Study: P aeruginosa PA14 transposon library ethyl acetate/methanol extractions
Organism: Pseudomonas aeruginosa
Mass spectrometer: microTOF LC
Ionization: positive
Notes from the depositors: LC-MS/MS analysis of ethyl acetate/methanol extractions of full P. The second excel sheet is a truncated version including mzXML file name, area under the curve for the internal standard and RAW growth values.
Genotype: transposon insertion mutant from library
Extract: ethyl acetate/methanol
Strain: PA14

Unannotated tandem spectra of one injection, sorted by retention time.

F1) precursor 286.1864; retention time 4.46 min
top [above 60% of base peak] at m/z 159.0687; 286.1843.
high [25-60%] at m/z 175.0637; 184.0771; 198.0930.
mid [5-25%] at m/z 158.0627; 162.0575; 172.0764; 176.0730; 183.0702; 188.0739; 199.0974; 212.1078; 284.2021.

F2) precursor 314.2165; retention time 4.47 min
top [above 60% of base peak] at m/z 314.2124.
high [25-60%] at m/z 159.0663; 172.0792; 175.0603; 184.0776.
mid [5-25%] at m/z 158.0629; 162.0583; 185.0844; 197.0880; 212.1059; 224.1069; 226.1248; 230.1257; 296.2117.

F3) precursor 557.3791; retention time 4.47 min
top [above 60% of base peak] at m/z 270.1873; 272.2016; 288.1966.
high [25-60%] at m/z 271.1892; 286.1836.
mid [5-25%] at m/z 212.1059; 273.2042; 284.2023; 285.2093; 287.1947; 289.2066; 347.1897; 532.7831.
low [below 5%] at m/z 331.2136.

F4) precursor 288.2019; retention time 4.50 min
top [above 60% of base peak] at m/z 288.1982.
mid [5-25%] at m/z 159.0696; 162.0557; 175.0649; 188.0738; 286.1859.
low [below 5%] at m/z 146.0599; 147.0706; 158.0615; 160.0750; 172.0761; 173.0837; 176.0685; 189.0781.

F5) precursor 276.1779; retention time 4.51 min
top [above 60% of base peak] at m/z 273.2075; 274.1992.
high [25-60%] at m/z 160.0736.
mid [5-25%] at m/z 159.0670; 161.0774; 172.0753; 173.0809; 174.0862; 175.0658; 187.0918; 188.0716.
low [below 5%] at m/z 146.0616; 147.0688; 176.0695.

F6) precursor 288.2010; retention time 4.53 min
top [above 60% of base peak] at m/z 288.1994.
mid [5-25%] at m/z 159.0702; 162.0578; 172.0779; 175.0647; 186.0842; 286.1846.
low [below 5%] at m/z 146.0638; 147.0683; 158.0622; 160.0735; 176.0705; 188.0723; 202.0896.

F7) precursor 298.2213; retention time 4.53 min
top [above 60% of base peak] at m/z 298.2197.
high [25-60%] at m/z 159.0706; 172.0771.
mid [5-25%] at m/z 160.0757; 173.0847; 184.0778; 296.2037.
low [below 5%] at m/z 158.0614; 183.0694; 185.0842; 186.0964; 188.0715; 198.0965; 212.1092.

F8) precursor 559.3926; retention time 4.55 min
top [above 60% of base peak] at m/z 272.2045.
high [25-60%] at m/z 270.1864; 288.1978.
mid [5-25%] at m/z 271.1902; 273.2055; 289.2003.
low [below 5%] at m/z 162.0545; 274.1995; 286.2132.

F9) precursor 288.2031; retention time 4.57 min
top [above 60% of base peak] at m/z 288.1992.
mid [5-25%] at m/z 159.0701; 162.0573; 172.0780; 175.0645; 186.0923.
low [below 5%] at m/z 147.0695; 158.0624; 160.0733; 173.0832; 176.0697; 188.0737; 270.1858; 286.1888.

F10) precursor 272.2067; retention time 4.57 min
top [above 60% of base peak] at m/z 272.2028.
high [25-60%] at m/z 159.0701.
mid [5-25%] at m/z 160.0740; 172.0776; 184.0765; 185.0838; 270.1863.
low [below 5%] at m/z 168.0838; 173.0819; 175.0655; 186.0828; 188.0750; 189.0800; 198.0914.

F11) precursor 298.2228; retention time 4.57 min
top [above 60% of base peak] at m/z 298.2193.
high [25-60%] at m/z 159.0700; 172.0772.
mid [5-25%] at m/z 173.0842; 296.2015.
low [below 5%] at m/z 158.0631; 160.0753; 184.0748; 185.0836; 186.0940; 198.0904; 200.1041; 210.0910; 212.1084.

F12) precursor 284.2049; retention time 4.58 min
top [above 60% of base peak] at m/z 186.0579; 284.2029.
high [25-60%] at m/z 159.0680; 175.0648; 188.0721.
mid [5-25%] at m/z 146.0616; 162.0554; 172.0762; 174.0545; 184.0750; 187.0603; 198.0926; 201.0810; 202.0845.

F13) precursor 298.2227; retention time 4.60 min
top [above 60% of base peak] at m/z 298.2201.
high [25-60%] at m/z 159.0701; 172.0774.
mid [5-25%] at m/z 160.0751; 173.0833; 296.2027.
low [below 5%] at m/z 145.0547; 183.0683; 184.0809; 185.0845; 186.0919; 198.0928; 199.0995; 210.0919.

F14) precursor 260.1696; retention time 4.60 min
top [above 60% of base peak] at m/z 175.0638; 260.1672.
mid [5-25%] at m/z 146.0584; 147.0701; 176.0714; 188.0705; 189.0740; 258.1533.
low [below 5%] at m/z 104.0516; 136.0716; 148.0728; 174.0554; 186.0698; 187.0580.

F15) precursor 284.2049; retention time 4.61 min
top [above 60% of base peak] at m/z 175.0640; 186.0583.
high [25-60%] at m/z 184.0781; 188.0728; 284.2034.
mid [5-25%] at m/z 146.0630; 147.0697; 159.0687; 172.0777; 174.0552; 176.0711; 185.0823; 200.0768; 202.0891.

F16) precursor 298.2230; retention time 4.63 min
top [above 60% of base peak] at m/z 298.2193.
high [25-60%] at m/z 159.0701; 172.0776.
mid [5-25%] at m/z 160.0748; 173.0833; 296.2033.
low [below 5%] at m/z 145.0571; 158.0625; 184.0774; 185.0821; 186.0915; 198.0960; 200.1094; 210.0929.

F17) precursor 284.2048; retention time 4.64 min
top [above 60% of base peak] at m/z 175.0641; 186.0587; 284.2030.
high [25-60%] at m/z 146.0620; 174.0561; 184.0772; 188.0735.
mid [5-25%] at m/z 147.0654; 159.0699; 172.0792; 176.0678; 185.0798; 200.0779; 202.0896.

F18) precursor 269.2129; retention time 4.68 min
top [above 60% of base peak] at m/z 184.0768; 185.0872.
high [25-60%] at m/z 159.0693; 160.0726; 168.0838; 172.0797; 186.0568; 267.2873.
mid [5-25%] at m/z 98.9850; 145.0479; 172.1801; 198.1008; 212.0966; 216.1351.

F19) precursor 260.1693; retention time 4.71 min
top [above 60% of base peak] at m/z 175.0638; 260.1668.
mid [5-25%] at m/z 147.0695; 186.0571; 188.0671; 189.0790; 258.1509.
low [below 5%] at m/z 71.0851; 104.0516; 129.0636; 162.0611; 176.0697; 200.0668; 202.0959.

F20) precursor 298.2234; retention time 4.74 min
top [above 60% of base peak] at m/z 298.2212.
high [25-60%] at m/z 159.0713; 172.0788.
mid [5-25%] at m/z 160.0740; 173.0835; 296.2031.
low [below 5%] at m/z 158.0616; 183.0703; 184.0779; 185.0846; 186.0910; 198.0925; 199.0997; 210.0946.

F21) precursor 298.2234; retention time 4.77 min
top [above 60% of base peak] at m/z 298.2206.
high [25-60%] at m/z 159.0702; 172.0778.
mid [5-25%] at m/z 160.0749; 173.0844.
low [below 5%] at m/z 158.0609; 184.0806; 185.0836; 186.0958; 196.0733; 198.0948; 210.0954; 211.1007; 296.2021.

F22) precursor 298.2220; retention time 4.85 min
top [above 60% of base peak] at m/z 159.0689; 172.0760; 184.0760.
high [25-60%] at m/z 185.0825.
mid [5-25%] at m/z 146.0612; 158.0592; 160.0722; 173.0858; 183.0676; 186.0883; 196.0774; 198.0930; 210.0929; 296.2005.

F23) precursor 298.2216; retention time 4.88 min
top [above 60% of base peak] at m/z 298.2195.
high [25-60%] at m/z 159.0699.
mid [5-25%] at m/z 160.0772; 172.0767; 184.0769; 185.0844; 198.0901; 210.0938; 296.2034.
low [below 5%] at m/z 173.0838; 175.0605; 183.0697; 186.0896; 211.0970.

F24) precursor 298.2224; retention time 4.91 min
top [above 60% of base peak] at m/z 298.2185.
high [25-60%] at m/z 172.0784; 184.0784.
mid [5-25%] at m/z 159.0702; 160.0724; 168.0835; 185.0848; 186.0880; 296.2000.
low [below 5%] at m/z 173.0854; 183.0739; 196.0781; 198.0901; 210.0932.

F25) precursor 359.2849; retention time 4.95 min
top [above 60% of base peak] at m/z 135.1220; 153.1282.
high [25-60%] at m/z 171.1375.
mid [5-25%] at m/z 74.0331; 81.0584; 107.0837; 108.0913; 111.1180; 136.1242; 154.1396; 169.0249; 172.1459; 260.1650; 311.2130.

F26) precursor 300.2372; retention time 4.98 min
top [above 60% of base peak] at m/z 300.2347.
high [25-60%] at m/z 298.2189.
mid [5-25%] at m/z 159.0702; 172.0780; 184.0783; 185.0840; 186.0914.
low [below 5%] at m/z 160.0749; 168.0844; 173.0825; 198.0898.

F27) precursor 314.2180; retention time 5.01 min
top [above 60% of base peak] at m/z 159.0694; 175.0647; 312.2333.
high [25-60%] at m/z 146.0613; 172.0773; 188.0723.
mid [5-25%] at m/z 160.0757; 162.0561; 174.0577; 176.0672; 184.0772; 186.0879; 189.0775; 198.0912.

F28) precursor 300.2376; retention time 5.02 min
top [above 60% of base peak] at m/z 300.2337.
high [25-60%] at m/z 298.2171.
mid [5-25%] at m/z 159.0692; 172.0762; 184.0768; 185.0831.
low [below 5%] at m/z 160.0737; 168.0851; 173.0858; 186.0859; 198.0903.

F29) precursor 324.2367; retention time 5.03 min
top [above 60% of base peak] at m/z 159.0739; 172.0727; 199.0938.
high [25-60%] at m/z 184.0752; 185.0834; 198.0947; 322.1465.
mid [5-25%] at m/z 121.1158; 141.0607; 167.0580; 187.1361; 190.0334; 209.0766; 284.1977.

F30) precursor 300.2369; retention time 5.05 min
top [above 60% of base peak] at m/z 300.2347.
high [25-60%] at m/z 184.0773; 298.2185.
mid [5-25%] at m/z 159.0696; 172.0778; 185.0850; 186.0908.
low [below 5%] at m/z 160.0744; 168.0799; 173.0826; 198.0902.

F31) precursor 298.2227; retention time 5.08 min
top [above 60% of base peak] at m/z 298.2213.
high [25-60%] at m/z 184.0786.
mid [5-25%] at m/z 159.0706; 172.0779; 185.0842; 186.0918.
low [below 5%] at m/z 160.0721; 168.0842; 173.0845; 198.0919; 199.0963.

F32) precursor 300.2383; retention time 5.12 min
top [above 60% of base peak] at m/z 300.2351.
mid [5-25%] at m/z 159.0703; 172.0775; 184.0771; 298.2180.
low [below 5%] at m/z 160.0719; 168.0880; 173.0822; 185.0850; 186.0923; 214.1209.

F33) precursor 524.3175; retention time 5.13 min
top [above 60% of base peak] at m/z 211.1346; 357.1952; 381.2608.
mid [5-25%] at m/z 124.1227; 124.9977; 169.0497; 171.1408; 172.1413; 173.1685; 187.0608; 245.1516; 263.1149; 329.1290; 409.1679.

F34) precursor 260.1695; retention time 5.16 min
top [above 60% of base peak] at m/z 260.1676.
high [25-60%] at m/z 175.0645.
mid [5-25%] at m/z 130.0792; 146.0605; 148.0725; 159.0659; 169.0909; 174.0500; 176.0700; 178.9955; 186.0479; 188.0686; 232.1643; 258.1844.

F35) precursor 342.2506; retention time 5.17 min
top [above 60% of base peak] at m/z 342.2463.
high [25-60%] at m/z 158.0633; 159.0679; 172.0786; 175.0628; 196.0808; 340.2314.
mid [5-25%] at m/z 177.0480; 184.0832; 185.0875; 186.0856; 197.0820; 198.0927; 200.1012.

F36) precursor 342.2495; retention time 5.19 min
top [above 60% of base peak] at m/z 342.2466.
high [25-60%] at m/z 159.0688; 340.2271.
mid [5-25%] at m/z 172.0765; 175.0659; 183.0735; 184.0771; 185.0841; 186.0910; 197.0831; 198.0905; 216.0973; 224.1077; 252.1465.

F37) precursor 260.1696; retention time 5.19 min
top [above 60% of base peak] at m/z 175.0628.
high [25-60%] at m/z 188.0703.
mid [5-25%] at m/z 130.0792; 133.0695; 146.0598; 147.0709; 158.0706; 176.0719; 185.0841; 186.0538; 201.1213; 202.0716; 203.0876; 258.1624.

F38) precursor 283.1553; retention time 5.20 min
top [above 60% of base peak] at m/z 186.0583.
high [25-60%] at m/z 114.9629.
mid [5-25%] at m/z 96.9534; 132.0787; 146.0538; 158.0626; 171.0223; 172.1631; 175.0634; 188.0719; 200.0715; 202.0897; 212.1242; 214.0875.

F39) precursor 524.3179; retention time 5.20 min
top [above 60% of base peak] at m/z 211.1279; 357.1868; 381.2589.
high [25-60%] at m/z 171.1390.
mid [5-25%] at m/z 95.0860; 111.1216; 129.0562; 135.1189; 153.1310; 154.1194; 221.1109; 239.0863; 382.2710; 391.1609.

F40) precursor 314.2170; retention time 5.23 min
top [above 60% of base peak] at m/z 149.0267; 175.0632; 314.2150.
high [25-60%] at m/z 188.0699.
mid [5-25%] at m/z 91.0543; 159.0741; 174.0585; 176.0733; 186.0591; 189.0796; 202.0905; 212.0745; 245.1092; 312.2027.

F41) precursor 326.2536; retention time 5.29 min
top [above 60% of base peak] at m/z 172.0761.
high [25-60%] at m/z 160.0801; 173.0867; 184.0757; 198.0947; 324.2361.
mid [5-25%] at m/z 133.0548; 159.0695; 185.0905; 210.0868; 212.1114; 212.7839; 256.1377; 282.1921.

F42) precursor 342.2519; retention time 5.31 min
top [above 60% of base peak] at m/z 159.0674; 172.0807.
high [25-60%] at m/z 200.1025; 324.2351.
mid [5-25%] at m/z 160.0779; 170.0621; 184.0743; 187.1450; 188.0661; 198.0939; 203.0877; 214.1249; 228.1287; 231.1264.

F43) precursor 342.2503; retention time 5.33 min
top [above 60% of base peak] at m/z 342.2464.
mid [5-25%] at m/z 146.0632; 158.0570; 159.0703; 160.0728; 172.0727; 175.0656; 188.0796; 200.1096; 242.1174; 244.1303; 324.2346.
low [below 5%] at m/z 132.0424; 162.0584.

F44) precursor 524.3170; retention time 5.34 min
top [above 60% of base peak] at m/z 211.1327; 381.2602.
high [25-60%] at m/z 153.1267; 357.1917.
mid [5-25%] at m/z 83.0504; 111.1114; 171.1440; 181.1600; 189.0036; 212.1247; 221.0925; 263.1275; 267.1305; 358.2027.

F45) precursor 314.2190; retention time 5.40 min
top [above 60% of base peak] at m/z 175.0641; 188.0695.
high [25-60%] at m/z 174.0558; 186.0588; 189.0767.
mid [5-25%] at m/z 111.0707; 135.1212; 146.0600; 147.0735; 159.0708; 162.0621; 172.0732; 200.0738; 312.2222.

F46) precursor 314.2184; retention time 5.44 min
top [above 60% of base peak] at m/z 175.0670; 188.0750.
high [25-60%] at m/z 147.0673; 174.0565; 176.0679; 312.1976.
mid [5-25%] at m/z 146.0629; 172.0796; 186.0620; 187.0560; 202.0953; 215.0960; 273.1326; 295.2092.

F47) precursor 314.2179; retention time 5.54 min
top [above 60% of base peak] at m/z 175.0621; 186.0576.
high [25-60%] at m/z 189.0785; 312.1911.
mid [5-25%] at m/z 159.1139; 176.0653; 188.0724; 198.0953; 201.0792; 202.0941; 209.0438; 213.0811; 239.0812; 253.1796.

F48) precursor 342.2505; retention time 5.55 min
top [above 60% of base peak] at m/z 342.2465.
high [25-60%] at m/z 188.0683.
mid [5-25%] at m/z 118.0697; 129.0705; 148.0878; 172.0749; 174.0498; 175.0663; 176.0635; 189.0679; 199.0691; 240.1764; 259.1269; 340.2492.

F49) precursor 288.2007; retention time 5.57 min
top [above 60% of base peak] at m/z 286.1837; 288.2001.
high [25-60%] at m/z 175.0662; 186.0559.
mid [5-25%] at m/z 146.0626; 147.0724; 159.0720; 174.0585; 184.0796; 187.0651; 188.0717.
low [below 5%] at m/z 176.0705; 189.0737; 200.0709.

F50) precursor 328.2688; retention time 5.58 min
top [above 60% of base peak] at m/z 328.2640.
high [25-60%] at m/z 326.2521.
mid [5-25%] at m/z 172.0775; 173.0814; 184.0742; 185.0836; 186.0965.
low [below 5%] at m/z 158.0627; 159.0676; 160.0720; 168.0813; 189.0858; 245.1114; 271.1243.

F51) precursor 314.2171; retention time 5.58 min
top [above 60% of base peak] at m/z 186.0582; 314.2156.
high [25-60%] at m/z 175.0635; 188.0738.
mid [5-25%] at m/z 132.0715; 146.0634; 147.0618; 163.9830; 174.0605; 176.0657; 189.0770; 200.0742; 261.0600; 312.1947.

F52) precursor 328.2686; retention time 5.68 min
top [above 60% of base peak] at m/z 328.2665.
high [25-60%] at m/z 326.2498.
mid [5-25%] at m/z 159.0720; 172.0762; 184.0799; 185.0890; 326.3781.
low [below 5%] at m/z 142.9975; 158.0624; 173.0841; 186.0924; 228.1299; 255.1306; 270.1887.

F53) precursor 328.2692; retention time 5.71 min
top [above 60% of base peak] at m/z 328.2663.
mid [5-25%] at m/z 135.1286; 144.0437; 159.0705; 173.0965; 184.0776; 202.1075; 203.0951; 231.1022; 245.1154; 263.1129; 273.1440; 326.2464; 326.3863.

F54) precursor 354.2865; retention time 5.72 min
top [above 60% of base peak] at m/z 159.0714; 172.0774; 186.0910.
high [25-60%] at m/z 185.0925; 352.2608.
mid [5-25%] at m/z 198.1019; 201.1120; 214.1245; 258.1530.

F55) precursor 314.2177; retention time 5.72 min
top [above 60% of base peak] at m/z 175.0688; 186.0506; 188.0788.
high [25-60%] at m/z 146.0644; 161.0494; 172.0876; 176.0653; 192.1743; 199.0743; 202.0803; 230.1193; 260.1642; 272.1766; 312.2155.

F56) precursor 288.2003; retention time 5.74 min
top [above 60% of base peak] at m/z 288.1979.
high [25-60%] at m/z 175.0643; 186.0558; 286.1852.
mid [5-25%] at m/z 146.0582; 176.0741; 188.0706; 202.0829.
low [below 5%] at m/z 147.0620; 174.0616; 184.0709; 200.0741; 201.0762; 214.0942.

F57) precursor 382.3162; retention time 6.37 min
top [above 60% of base peak] at m/z 382.3118.
mid [5-25%] at m/z 159.0659; 172.0741; 173.1346; 186.0565; 196.1089; 257.1813; 299.2309; 307.1999.
low [below 5%] at m/z 242.1960; 379.2639.

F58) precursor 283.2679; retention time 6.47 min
top [above 60% of base peak] at m/z 186.0558.
high [25-60%] at m/z 88.0847; 95.0921; 97.0664; 107.0900; 120.0544; 146.0627; 149.1369; 163.1143; 175.0653; 198.0943; 226.1007.
mid [5-25%] at m/z 121.0596; 201.0941.

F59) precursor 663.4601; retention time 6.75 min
top [above 60% of base peak] at m/z 495.2666; 551.3283.
high [25-60%] at m/z 383.1424; 439.2066; 496.2656; 552.3281; 607.3913.
mid [5-25%] at m/z 147.1121; 327.0777; 384.1521; 440.2011; 546.2093; 553.3341; 608.3824.

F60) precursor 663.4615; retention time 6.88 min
top [above 60% of base peak] at m/z 495.2674; 551.3273.
high [25-60%] at m/z 383.1397; 439.2054; 496.2695; 552.3329; 607.3908.
mid [5-25%] at m/z 327.0811; 363.1691; 384.1466; 440.2049; 608.3915; 663.4573.
low [below 5%] at m/z 497.2761.

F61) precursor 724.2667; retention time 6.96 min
top [above 60% of base peak] at m/z 685.4377.
mid [5-25%] at m/z 607.3856; 683.2354; 685.2308; 686.4385.
low [below 5%] at m/z 495.2657; 667.1989.

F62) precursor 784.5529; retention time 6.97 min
top [above 60% of base peak] at m/z 122.0994.
mid [5-25%] at m/z 123.1012; 251.0746; 384.7829; 393.2941; 441.1741; 496.2940; 505.2952; 507.3175; 551.3315.
low [below 5%] at m/z 495.2673; 608.4013.

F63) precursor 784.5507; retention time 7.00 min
top [above 60% of base peak] at m/z 122.1000.
high [25-60%] at m/z 124.0878.
mid [5-25%] at m/z 120.0728; 123.0928; 125.1070; 393.3066; 551.3163; 624.2357; 664.4701.
low [below 5%] at m/z 752.6199.

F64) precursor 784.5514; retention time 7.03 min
top [above 60% of base peak] at m/z 122.0983.
mid [5-25%] at m/z 123.0978; 184.0626; 383.1351; 439.2226; 495.2553; 551.3177; 723.2913.
low [below 5%] at m/z 271.2086; 316.2257; 496.2816; 552.3584; 562.3426; 731.0948.

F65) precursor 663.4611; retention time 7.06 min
top [above 60% of base peak] at m/z 439.2055; 495.2653; 551.3286.
high [25-60%] at m/z 383.1425; 496.2668; 607.3899.
mid [5-25%] at m/z 327.0831; 384.1498; 440.2102; 497.2676; 552.3290; 608.3963.
low [below 5%] at m/z 251.0496; 307.1143.

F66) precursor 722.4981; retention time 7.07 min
top [above 60% of base peak] at m/z 685.4371.
high [25-60%] at m/z 495.2682; 551.3287.
mid [5-25%] at m/z 228.1515; 439.1997; 496.2749; 552.3356; 607.3975; 608.3954; 609.3935; 663.4533; 683.2576; 686.4392; 703.4577.

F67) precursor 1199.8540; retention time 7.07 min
top [above 60% of base peak] at m/z 537.3956.
high [25-60%] at m/z 538.3993.
mid [5-25%] at m/z 539.3993; 685.4381; 686.4395.

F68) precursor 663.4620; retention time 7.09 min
top [above 60% of base peak] at m/z 495.2654; 551.3278.
high [25-60%] at m/z 383.1393; 439.2036; 496.2661; 552.3310; 607.3951.
mid [5-25%] at m/z 327.0793; 384.1466; 440.2076; 497.2709; 608.3945.
low [below 5%] at m/z 553.3398; 609.3935.

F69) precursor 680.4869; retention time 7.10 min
top [above 60% of base peak] at m/z 495.2659; 551.3280; 607.3875.
high [25-60%] at m/z 383.1380.
mid [5-25%] at m/z 200.1642; 439.1990; 440.2049; 496.2664; 497.2600; 552.3334; 608.3901; 663.4550; 664.4634; 665.4402.

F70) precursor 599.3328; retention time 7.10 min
top [above 60% of base peak] at m/z 599.3289.
mid [5-25%] at m/z 217.1198; 260.1646; 309.2702; 313.2398; 466.2072; 556.4620; 596.6157.

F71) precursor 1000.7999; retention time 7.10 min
top [above 60% of base peak] at m/z 495.2658; 551.3284; 607.3913; 663.4555.
high [25-60%] at m/z 496.2815; 552.3335; 608.3887; 664.4617.
mid [5-25%] at m/z 256.2724; 339.1717; 402.6912; 439.1978; 609.3967; 665.4584.

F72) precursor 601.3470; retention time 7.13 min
top [above 60% of base peak] at m/z 601.3395.
mid [5-25%] at m/z 377.2560; 599.3149.

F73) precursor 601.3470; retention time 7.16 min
top [above 60% of base peak] at m/z 175.0607; 214.1343; 505.2673; 575.1259; 599.5157.
high [25-60%] at m/z 439.2757; 599.3418.

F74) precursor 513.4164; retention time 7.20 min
top [above 60% of base peak] at m/z 513.4156.
mid [5-25%] at m/z 172.1131; 257.1817; 303.1361; 321.2324; 467.3645; 471.0925; 511.3830.

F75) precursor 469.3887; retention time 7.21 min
top [above 60% of base peak] at m/z 469.3871.
mid [5-25%] at m/z 116.0525; 144.0976; 172.1200; 213.1096; 224.0686; 231.2041; 257.1715; 369.3621; 431.3364.

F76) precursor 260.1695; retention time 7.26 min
top [above 60% of base peak] at m/z 175.0633.
high [25-60%] at m/z 146.0618.
mid [5-25%] at m/z 147.0678; 149.0815; 159.0648; 160.0793; 162.0531; 172.0699; 176.0687; 186.0606; 188.0690; 189.0756; 200.0727; 258.1501.

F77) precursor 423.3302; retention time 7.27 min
top [above 60% of base peak] at m/z 407.2916; 420.3202.
high [25-60%] at m/z 123.1295; 135.1204; 142.0683; 156.1043; 247.0293; 292.9989; 297.1965; 336.1708; 351.2365; 365.2302; 376.3004; 394.2780.

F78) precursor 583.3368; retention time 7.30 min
top [above 60% of base peak] at m/z 459.2671; 497.2638; 498.2762; 581.3773.
high [25-60%] at m/z 79.0562; 158.9687; 185.1092; 357.2717; 395.1907; 521.5259; 539.3079; 540.3539; 548.3845; 565.4568.

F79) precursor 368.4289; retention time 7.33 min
top [above 60% of base peak] at m/z 368.4275.
mid [5-25%] at m/z 159.1624; 284.3022.
low [below 5%] at m/z 199.9569; 285.2949.

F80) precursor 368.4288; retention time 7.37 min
top [above 60% of base peak] at m/z 368.4281.
high [25-60%] at m/z 284.2917.
mid [5-25%] at m/z 116.0769; 175.0693; 182.1650; 198.0869; 257.9286; 285.3075; 366.3759.

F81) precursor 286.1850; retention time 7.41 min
top [above 60% of base peak] at m/z 162.0540; 175.0664; 186.0566; 187.0662.
high [25-60%] at m/z 146.0627; 159.0703; 188.0696; 189.0767; 202.0940; 284.3329.
mid [5-25%] at m/z 147.0658; 172.0709; 183.0689; 198.1043.

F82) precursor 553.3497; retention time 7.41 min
top [above 60% of base peak] at m/z 497.2798.
high [25-60%] at m/z 441.2180; 498.2837.
mid [5-25%] at m/z 162.0621; 162.9071; 243.9349; 302.2151; 309.1242; 401.3488; 485.3645; 509.4729; 550.6182; 551.4431; 551.6141.

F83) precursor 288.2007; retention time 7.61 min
top [above 60% of base peak] at m/z 288.2004.
high [25-60%] at m/z 186.0572; 286.1838.
mid [5-25%] at m/z 147.0741; 158.0630; 159.0744; 174.0573; 175.0663; 187.0669; 188.0830; 189.0774; 200.0746.
low [below 5%] at m/z 176.0691; 212.0226.

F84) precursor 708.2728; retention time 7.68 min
top [above 60% of base peak] at m/z 667.2412.
high [25-60%] at m/z 651.2046; 668.2449; 669.2388.
mid [5-25%] at m/z 299.0379; 333.0616; 335.0645; 383.0900; 385.0778; 399.1208; 415.1057; 652.2158; 670.2411; 685.2557.

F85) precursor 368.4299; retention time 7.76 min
top [above 60% of base peak] at m/z 368.4257.
mid [5-25%] at m/z 366.3912.

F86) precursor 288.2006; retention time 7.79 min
top [above 60% of base peak] at m/z 286.1805; 288.1998.
high [25-60%] at m/z 175.0624; 186.0592; 188.0759.
mid [5-25%] at m/z 146.0569; 156.0868; 171.0607; 174.0582; 176.0654; 187.0662; 189.0767; 192.0684; 228.1029.

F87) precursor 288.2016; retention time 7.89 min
top [above 60% of base peak] at m/z 186.0628; 286.1840.
high [25-60%] at m/z 159.0760; 175.0612; 176.0712; 188.0757; 189.0764; 201.0756.
mid [5-25%] at m/z 147.0702; 177.0730; 187.0655; 196.0816; 214.0869; 240.1366.

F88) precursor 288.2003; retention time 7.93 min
top [above 60% of base peak] at m/z 186.0554; 288.1986.
high [25-60%] at m/z 286.1810.
mid [5-25%] at m/z 119.0689; 134.0636; 146.0624; 147.0676; 175.0628; 188.0725; 200.0735; 201.0791; 230.1963; 261.1518; 286.3502.

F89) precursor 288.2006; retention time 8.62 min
top [above 60% of base peak] at m/z 286.1805; 288.1965.
high [25-60%] at m/z 175.0628; 186.0572.
mid [5-25%] at m/z 147.0659; 159.0739; 160.0804; 162.0542; 176.0695; 188.0790; 192.0686; 216.0972; 231.0197; 268.1725.
